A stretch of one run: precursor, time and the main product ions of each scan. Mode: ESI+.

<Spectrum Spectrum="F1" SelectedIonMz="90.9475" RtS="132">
<mzs>55.935 62.990 72.937 73.047 79.021 81.000 90.948</mzs>
<intensities>4 3 100 25 6 3 67</intensities>
</Spectrum>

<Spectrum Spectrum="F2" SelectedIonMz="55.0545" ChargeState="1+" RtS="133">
<mzs>51.023 53.003 53.039 55.055</mzs>
<intensities>1 15 36 100</intensities>
</Spectrum>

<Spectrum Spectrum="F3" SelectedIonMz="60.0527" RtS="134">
<mzs>54.006 60.053</mzs>
<intensities>1 100</intensities>
</Spectrum>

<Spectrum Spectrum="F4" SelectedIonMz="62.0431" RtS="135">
<mzs>52.042 52.537 55.594 56.003 56.233 62.043</mzs>
<intensities>2 2 2 2 2 100</intensities>
</Spectrum>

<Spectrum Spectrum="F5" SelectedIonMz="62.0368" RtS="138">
<mzs>50.721 55.458 57.412 62.037</mzs>
<intensities>3 3 3 100</intensities>
</Spectrum>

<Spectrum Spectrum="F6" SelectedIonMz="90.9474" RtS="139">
<mzs>61.011 62.990 65.039 72.937 73.047 79.021 81.000 90.948</mzs>
<intensities>4 3 5 100 26 8 4 63</intensities>
</Spectrum>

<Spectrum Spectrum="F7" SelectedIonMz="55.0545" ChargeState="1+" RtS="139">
<mzs>51.023 53.003 53.039 55.055</mzs>
<intensities>1 16 32 100</intensities>
</Spectrum>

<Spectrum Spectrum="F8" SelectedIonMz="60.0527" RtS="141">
<mzs>54.006 60.053</mzs>
<intensities>1 100</intensities>
</Spectrum>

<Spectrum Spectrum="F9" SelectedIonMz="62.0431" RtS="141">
<mzs>54.518 59.737 62.043</mzs>
<intensities>2 2 100</intensities>
</Spectrum>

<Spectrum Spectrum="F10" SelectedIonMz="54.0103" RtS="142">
<mzs>53.003 53.014 53.939 53.992 53.998 54.006 54.009 54.042</mzs>
<intensities>5 3 2 32 76 100 13 12</intensities>
</Spectrum>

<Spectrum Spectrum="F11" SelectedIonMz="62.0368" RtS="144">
<mzs>53.993 58.389 62.037</mzs>
<intensities>3 4 100</intensities>
</Spectrum>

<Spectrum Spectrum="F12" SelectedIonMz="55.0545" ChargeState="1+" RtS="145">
<mzs>51.023 53.003 53.039 55.055</mzs>
<intensities>1 17 36 100</intensities>
</Spectrum>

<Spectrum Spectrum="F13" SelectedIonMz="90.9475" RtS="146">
<mzs>61.011 65.039 72.937 73.047 79.021 81.000 90.948</mzs>
<intensities>3 3 100 25 7 4 71</intensities>
</Spectrum>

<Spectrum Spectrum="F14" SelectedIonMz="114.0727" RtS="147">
<mzs>68.050 72.937 86.071 90.948 91.057 108.958</mzs>
<intensities>4 100 8 63 7 16</intensities>
</Spectrum>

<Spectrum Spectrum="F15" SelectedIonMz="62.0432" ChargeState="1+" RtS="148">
<mzs>54.517 58.388 62.043</mzs>
<intensities>3 2 100</intensities>
</Spectrum>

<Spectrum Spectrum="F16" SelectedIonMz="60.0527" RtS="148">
<mzs>54.006 60.053</mzs>
<intensities>1 100</intensities>
</Spectrum>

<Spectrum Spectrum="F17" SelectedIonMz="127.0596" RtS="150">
<mzs>68.050 85.076 110.071</mzs>
<intensities>9 100 46</intensities>
</Spectrum>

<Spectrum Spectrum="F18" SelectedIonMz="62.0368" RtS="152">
<mzs>60.821 61.535 62.032 62.037 62.043</mzs>
<intensities>3 2 22 68 100</intensities>
</Spectrum>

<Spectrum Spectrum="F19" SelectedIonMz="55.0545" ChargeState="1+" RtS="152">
<mzs>51.023 53.003 53.039 55.055</mzs>
<intensities>2 14 39 100</intensities>
</Spectrum>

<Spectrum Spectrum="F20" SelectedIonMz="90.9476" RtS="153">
<mzs>62.990 65.039 72.937 73.047 79.021 81.000 90.948</mzs>
<intensities>3 4 100 28 8 5 61</intensities>
</Spectrum>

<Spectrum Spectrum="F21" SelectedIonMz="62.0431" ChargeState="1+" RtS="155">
<mzs>62.032 62.037 62.043</mzs>
<intensities>22 67 100</intensities>
</Spectrum>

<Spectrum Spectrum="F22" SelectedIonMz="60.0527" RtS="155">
<mzs>54.006 56.021 60.053</mzs>
<intensities>1 1 100</intensities>
</Spectrum>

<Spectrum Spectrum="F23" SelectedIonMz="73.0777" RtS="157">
<mzs>54.042 55.055 56.058 57.053 57.058 58.061</mzs>
<intensities>3 59 100 3 7 19</intensities>
</Spectrum>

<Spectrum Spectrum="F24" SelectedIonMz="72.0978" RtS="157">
<mzs>53.039 55.054 56.050 57.058</mzs>
<intensities>4 100 5 29</intensities>
</Spectrum>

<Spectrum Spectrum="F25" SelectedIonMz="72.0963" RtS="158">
<mzs>53.039 55.054 56.050 57.058</mzs>
<intensities>4 100 5 32</intensities>
</Spectrum>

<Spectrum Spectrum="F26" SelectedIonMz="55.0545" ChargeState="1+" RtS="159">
<mzs>50.884 51.023 53.003 53.039 55.054</mzs>
<intensities>1 2 15 37 100</intensities>
</Spectrum>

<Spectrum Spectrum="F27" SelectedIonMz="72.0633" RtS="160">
<mzs>53.039 55.055 56.050 57.058</mzs>
<intensities>3 100 5 29</intensities>
</Spectrum>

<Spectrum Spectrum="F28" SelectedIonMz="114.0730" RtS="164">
<mzs>68.049 70.065 72.937 73.047 90.948 91.057 108.958</mzs>
<intensities>4 31 100 3 65 11 15</intensities>
</Spectrum>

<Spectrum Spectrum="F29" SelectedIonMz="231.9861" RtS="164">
<mzs>66.087 72.080 89.071 116.926 133.973 149.981 159.992 174.128 177.974 185.788 186.112 204.030 204.121 214.107 226.257</mzs>
<intensities>34 34 38 35 37 61 85 87 36 40 60 100 44 84 40</intensities>
</Spectrum>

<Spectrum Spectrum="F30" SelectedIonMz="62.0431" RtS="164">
<mzs>52.621 54.116 59.510 62.043</mzs>
<intensities>3 3 3 100</intensities>
</Spectrum>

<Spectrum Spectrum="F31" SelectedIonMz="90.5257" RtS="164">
<mzs>55.935 59.032 65.039 71.929 72.081 72.937 73.047 79.021</mzs>
<intensities>3 11 3 6 23 100 16 4</intensities>
</Spectrum>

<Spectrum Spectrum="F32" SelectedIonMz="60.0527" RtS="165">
<mzs>51.879 52.017 60.053</mzs>
<intensities>1 1 100</intensities>
</Spectrum>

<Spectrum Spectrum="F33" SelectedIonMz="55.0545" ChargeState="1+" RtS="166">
<mzs>51.023 53.003 53.039 55.055</mzs>
<intensities>2 18 37 100</intensities>
</Spectrum>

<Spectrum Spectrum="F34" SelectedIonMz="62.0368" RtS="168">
<mzs>51.364 54.542 59.521 62.037</mzs>
<intensities>4 5 5 100</intensities>
</Spectrum>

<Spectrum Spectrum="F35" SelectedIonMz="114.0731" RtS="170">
<mzs>72.937 73.047 86.071 90.948 91.057 108.958</mzs>
<intensities>100 4 4 65 14 16</intensities>
</Spectrum>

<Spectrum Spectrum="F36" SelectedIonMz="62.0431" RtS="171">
<mzs>53.291 59.521 62.043</mzs>
<intensities>3 6 100</intensities>
</Spectrum>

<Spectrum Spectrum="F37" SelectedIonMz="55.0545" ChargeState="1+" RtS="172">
<mzs>53.003 53.039 55.055</mzs>
<intensities>16 38 100</intensities>
</Spectrum>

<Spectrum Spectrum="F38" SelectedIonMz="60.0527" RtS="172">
<mzs>53.633 60.053</mzs>
<intensities>2 100</intensities>
</Spectrum>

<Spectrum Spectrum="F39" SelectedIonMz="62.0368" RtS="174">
<mzs>58.574 59.521 62.037</mzs>
<intensities>5 5 100</intensities>
</Spectrum>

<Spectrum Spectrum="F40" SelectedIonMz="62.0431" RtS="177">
<mzs>59.521 62.043</mzs>
<intensities>5 100</intensities>
</Spectrum>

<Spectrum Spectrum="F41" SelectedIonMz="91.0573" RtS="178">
<mzs>61.011 65.039 72.937 73.047 79.021 81.000 91.057</mzs>
<intensities>3 4 100 25 6 3 80</intensities>
</Spectrum>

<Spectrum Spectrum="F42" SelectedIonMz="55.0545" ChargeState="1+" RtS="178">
<mzs>53.003 53.039 55.054</mzs>
<intensities>16 41 100</intensities>
</Spectrum>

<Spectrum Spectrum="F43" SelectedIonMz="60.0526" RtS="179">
<mzs>60.045 60.053 60.081</mzs>
<intensities>100 85 82</intensities>
</Spectrum>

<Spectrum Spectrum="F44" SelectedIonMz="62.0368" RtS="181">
<mzs>56.519 57.246 59.521 62.037</mzs>
<intensities>4 6 9 100</intensities>
</Spectrum>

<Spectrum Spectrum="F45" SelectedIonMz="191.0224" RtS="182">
<mzs>56.965 100.991 119.002 137.012 145.018 162.970 163.028 181.038 191.023</mzs>
<intensities>16 8 19 14 8 5 100 34 19</intensities>
</Spectrum>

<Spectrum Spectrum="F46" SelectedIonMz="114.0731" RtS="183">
<mzs>68.050 72.937 73.047 90.948 91.057 108.958</mzs>
<intensities>4 100 3 66 14 18</intensities>
</Spectrum>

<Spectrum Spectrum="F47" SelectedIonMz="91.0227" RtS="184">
<mzs>55.935 56.965 61.011 62.990 65.039 69.010 72.937 73.047 78.015 79.021 81.000 91.023</mzs>
<intensities>4 65 4 4 7 5 100 26 4 8 6 11</intensities>
</Spectrum>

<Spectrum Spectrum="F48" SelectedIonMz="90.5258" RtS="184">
<mzs>56.965 63.000 69.010 71.929 72.081 72.937 73.047 78.015 79.021 81.000</mzs>
<intensities>44 4 4 9 24 100 17 5 6 3</intensities>
</Spectrum>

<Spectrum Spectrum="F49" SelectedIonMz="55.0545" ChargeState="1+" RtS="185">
<mzs>51.023 53.002 53.039 55.055</mzs>
<intensities>2 16 36 100</intensities>
</Spectrum>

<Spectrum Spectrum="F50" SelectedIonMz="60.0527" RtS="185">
<mzs>59.086 59.930 60.045 60.053 60.081</mzs>
<intensities>1 1 100 82 63</intensities>
</Spectrum>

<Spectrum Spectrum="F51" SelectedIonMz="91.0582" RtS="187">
<mzs>56.965 65.039 72.937 73.047 79.021 81.000 91.058</mzs>
<intensities>36 5 100 27 6 4 81</intensities>
</Spectrum>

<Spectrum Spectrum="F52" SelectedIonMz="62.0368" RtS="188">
<mzs>52.271 59.521 62.037</mzs>
<intensities>4 6 100</intensities>
</Spectrum>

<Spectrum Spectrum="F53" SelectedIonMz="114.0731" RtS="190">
<mzs>68.050 72.081 72.937 73.047 86.071 90.948 91.057 108.958</mzs>
<intensities>4 4 100 5 4 64 22 16</intensities>
</Spectrum>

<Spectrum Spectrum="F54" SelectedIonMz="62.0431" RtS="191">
<mzs>55.803 59.521 62.043</mzs>
<intensities>3 5 100</intensities>
</Spectrum>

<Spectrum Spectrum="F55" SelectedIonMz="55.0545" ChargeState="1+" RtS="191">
<mzs>51.023 53.002 53.039 55.055</mzs>
<intensities>1 17 38 100</intensities>
</Spectrum>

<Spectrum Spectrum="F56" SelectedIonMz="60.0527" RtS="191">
<mzs>59.930 60.045 60.053 60.081</mzs>
<intensities>1 100 91 69</intensities>
</Spectrum>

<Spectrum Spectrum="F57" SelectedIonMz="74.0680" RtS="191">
<mzs>54.042 55.935 56.050 56.058 57.034 74.068</mzs>
<intensities>4 5 24 100 9 27</intensities>
</Spectrum>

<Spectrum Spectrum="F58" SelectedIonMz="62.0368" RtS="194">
<mzs>61.979 62.032 62.037 62.043</mzs>
<intensities>46 15 60 100</intensities>
</Spectrum>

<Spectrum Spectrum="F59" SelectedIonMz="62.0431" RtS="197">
<mzs>53.423 62.043</mzs>
<intensities>3 100</intensities>
</Spectrum>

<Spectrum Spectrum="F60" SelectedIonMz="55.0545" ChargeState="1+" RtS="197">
<mzs>51.023 53.002 53.039 55.054</mzs>
<intensities>2 17 38 100</intensities>
</Spectrum>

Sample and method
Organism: Homo sapiens
Material: serum
Method: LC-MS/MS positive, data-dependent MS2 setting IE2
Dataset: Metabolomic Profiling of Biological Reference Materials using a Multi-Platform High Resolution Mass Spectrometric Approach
